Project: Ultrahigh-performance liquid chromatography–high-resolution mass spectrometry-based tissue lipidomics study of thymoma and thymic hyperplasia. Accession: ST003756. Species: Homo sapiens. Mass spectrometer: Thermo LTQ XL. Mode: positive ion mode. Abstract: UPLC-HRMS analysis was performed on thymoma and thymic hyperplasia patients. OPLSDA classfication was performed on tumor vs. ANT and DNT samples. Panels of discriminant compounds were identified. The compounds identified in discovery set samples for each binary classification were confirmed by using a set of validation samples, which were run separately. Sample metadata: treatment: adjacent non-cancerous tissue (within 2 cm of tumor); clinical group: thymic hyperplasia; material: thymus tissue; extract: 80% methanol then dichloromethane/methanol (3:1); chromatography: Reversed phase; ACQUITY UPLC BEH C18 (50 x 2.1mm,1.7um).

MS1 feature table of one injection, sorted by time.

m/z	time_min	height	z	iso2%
794.567	9.94	1.4e4	1	-
198.280	9.94	8.4e3	-	-
338.329	9.96	1.1e4	-	-
774.624	9.96	5.4e3	-	-
296.186	9.96	3.8e3	-	-
436.349	9.96	3.5e3	-	-
429.390	9.98	9.9e3	-	-
273.254	10.01	1.6e4	-	-
384.324	10.01	5.4e3	-	-
429.432	10.01	4.8e3	-	-
102.130	10.01	4.5e3	-	-
189.102	10.03	3.7e4	-	-
338.331	10.03	7.5e3	-	-
676.527	10.03	5.0e3	-	-
752.608	10.03	4.0e3	1	-
868.528	10.03	3.7e3	-	-
572.441	10.05	5.6e3	1	-
384.336	10.06	1.3e4	-	-
800.613	10.06	1.0e4	1	-
724.525	10.06	6.8e3	1	-
723.495	10.06	4.1e3	-	-
966.084	10.06	3.5e3	-	-
752.630	10.06	3.3e3	-	-
384.330	10.08	8.6e3	-	-
429.372	10.08	8.2e3	-	-
200.152	10.08	7.0e3	-	-
429.384	10.08	6.5e3	-	-
789.668	10.08	5.6e3	-	-
384.371	10.08	5.4e3	-	-
152.071	10.08	3.5e3	-	-
429.418	10.10	1.3e4	-	-
775.543	10.10	4.5e3	-	-
707.521	10.10	4.2e3	-	-
800.596	10.10	3.8e3	-	-
430.398	10.10	3.5e3	-	-
836.511	10.10	3.2e3	-	-
166.086	10.10	3.2e3	-	-
550.555	10.11	1.0e4	1	-
429.241	10.11	3.3e3	-	-
160.181	10.11	3.0e3	-	-
472.446	10.11	3.0e3	-	-
956.500	10.11	2.9e3	1	-
767.686	10.13	1.7e4	1	-
422.303	10.15	4.0e4	-	-
200.154	10.15	7.4e3	-	-
117.102	10.15	3.9e3	-	-
764.637	10.15	3.9e3	-	-
752.499	10.15	3.4e3	-	-
774.539	10.16	8.4e3	-	-
428.391	10.16	4.3e3	-	-
429.366	10.16	4.3e3	-	-
431.383	10.16	3.5e3	-	-
755.580	10.18	3.8e3	-	-
181.102	10.18	2.9e3	-	-
584.530	10.20	3.4e3	-	-
732.553	10.21	5.7e3	1	-
330.264	10.21	3.0e3	-	-
428.384	10.23	3.4e3	-	-
774.645	10.27	4.3e3	1	-
385.360	10.27	3.9e3	-	-
782.566	10.27	3.2e3	-	-
436.349	10.27	2.9e3	-	-
796.633	10.28	6.5e3	-	-
145.017	10.28	3.1e3	-	-
724.608	10.30	5.2e3	-	-
631.469	10.32	9.3e3	-	-
696.575	10.32	4.1e3	-	-
160.181	10.34	2.9e3	-	-
615.494	10.35	1.2e4	1	-
632.472	10.37	4.4e3	-	-
200.150	10.41	5.6e3	-	-
771.583	10.41	4.7e3	-	-
429.367	10.41	3.3e3	-	-
773.623	10.42	1.7e4	-	-
384.357	10.44	1.4e4	-	-
745.601	10.44	4.3e3	-	-
430.420	10.44	3.9e3	-	-
798.636	10.44	3.1e3	-	-
703.566	10.46	4.4e3	-	-
161.071	10.46	4.3e3	-	-
176.107	10.46	3.0e3	-	-
171.992	10.49	6.1e3	-	-
384.336	10.51	1.2e4	-	-
641.510	10.51	1.0e4	1	-
657.484	10.51	8.1e3	1	-
380.316	10.51	3.0e3	-	-
256.264	10.54	3.2e3	-	-
754.575	10.56	1.7e4	1	-
666.592	10.56	4.7e3	-	-
516.425	10.56	3.3e3	-	-
352.321	10.56	3.0e3	-	-
200.153	10.58	5.8e3	-	-
384.379	10.60	3.0e3	-	-
436.349	10.60	2.9e3	-	-
429.366	10.61	4.9e3	-	-
612.610	10.61	4.4e3	-	-
766.573	10.61	3.7e3	-	-
212.150	10.61	3.5e3	-	-
171.067	10.61	3.5e3	-	-
339.329	10.61	3.2e3	-	-
429.396	10.63	1.6e4	1	-
429.419	10.63	1.6e4	1	-
750.540	10.63	1.0e4	-	-
728.534	10.63	8.6e3	1	-
728.593	10.63	8.3e3	-	-
728.583	10.63	6.4e3	-	-
728.525	10.63	6.2e3	1	-
113.071	10.63	4.1e3	-	-
384.337	10.65	1.4e4	1	-
780.589	10.65	5.1e3	-	-
710.545	10.65	3.5e3	-	-
384.384	10.65	3.4e3	-	-
393.291	10.65	3.3e3	-	-
384.311	10.65	3.2e3	-	-
816.533	10.65	3.1e3	-	-
100.075	10.65	3.0e3	-	-
429.359	10.66	3.7e3	-	-
142.026	10.66	3.2e3	-	-
767.686	10.68	1.4e4	1	-
338.334	10.68	6.2e3	-	-
429.433	10.68	5.2e3	-	-
338.326	10.68	3.9e3	-	-
548.539	10.68	3.3e3	-	-
784.583	10.68	3.1e3	-	-
844.525	10.68	3.0e3	-	-
611.608	10.70	1.1e4	-	-
751.543	10.70	4.7e3	-	-
752.587	10.70	3.3e3	-	-
160.181	10.70	3.2e3	-	-
430.419	10.70	3.1e3	-	-
146.081	10.70	3.0e3	-	-
731.568	10.71	7.8e3	-	-
181.102	10.71	3.1e3	-	-
758.604	10.73	4.3e3	-	-
812.510	10.73	3.2e3	-	-
384.328	10.75	4.5e3	-	-
339.335	10.75	3.9e3	-	-
180.081	10.77	3.7e3	-	-
813.687	10.78	5.3e3	-	-
796.584	10.82	3.7e4	1	11
198.287	10.83	1.0e4	-	-
788.541	10.83	6.8e3	-	-
200.150	10.83	6.3e3	-	-
384.324	10.83	5.5e3	-	-
600.519	10.83	5.0e3	-	-
629.552	10.83	3.2e3	-	-
471.415	10.83	2.9e3	-	-
761.643	10.85	1.4e4	1	-
429.397	10.85	1.1e4	1	-
789.694	10.85	3.4e3	-	-
788.494	10.85	3.1e3	-	-
414.287	10.85	3.1e3	-	-
790.569	10.85	2.9e3	-	-
864.646	10.87	3.4e3	-	-
145.017	10.87	3.4e3	-	-
814.676	10.87	2.9e3	-	-
789.657	10.89	1.1e4	-	-
338.329	10.89	6.2e3	-	-
415.389	10.89	6.1e3	-	-
572.441	10.89	5.3e3	-	-
198.282	10.90	1.0e4	-	-
413.785	10.90	5.0e3	-	-
768.699	10.90	4.9e3	-	-
789.678	10.90	4.1e3	-	-
773.637	10.90	2.9e3	-	-
187.047	10.92	4.5e3	-	-
966.085	10.92	3.3e3	-	-
592.565	10.94	1.3e4	1	-
200.147	10.94	7.3e3	-	-
197.157	10.94	5.1e3	-	-
152.071	10.95	3.5e3	-	-
284.295	10.95	3.1e3	-	-
384.336	10.97	1.2e4	-	-
338.332	10.97	7.2e3	-	-
172.153	10.97	5.5e3	-	-
904.584	10.97	4.6e3	-	-
788.710	10.97	3.8e3	-	-
654.566	10.99	3.2e4	-	-
627.537	10.99	9.4e3	-	-
792.626	10.99	4.8e3	-	-
788.505	10.99	4.6e3	-	-
788.738	10.99	3.1e3	-	-
657.485	10.99	2.9e3	-	-
788.553	11.00	6.9e3	-	-
273.494	11.00	4.0e3	-	-
338.334	11.02	4.0e3	-	-
631.490	11.02	3.3e3	-	-
516.425	11.02	3.2e3	-	-
626.534	11.04	2.1e4	-	-
655.569	11.04	1.2e4	-	-
786.656	11.07	3.1e4	1	-
429.371	11.07	7.2e3	-	-
134.987	11.07	4.6e3	-	-
300.202	11.07	3.6e3	-	-
385.361	11.07	3.5e3	-	-
430.421	11.07	3.5e3	-	-
198.279	11.09	9.8e3	-	-
110.060	11.09	4.7e3	-	-
598.575	11.09	4.2e3	-	-
800.589	11.09	3.6e3	-	-
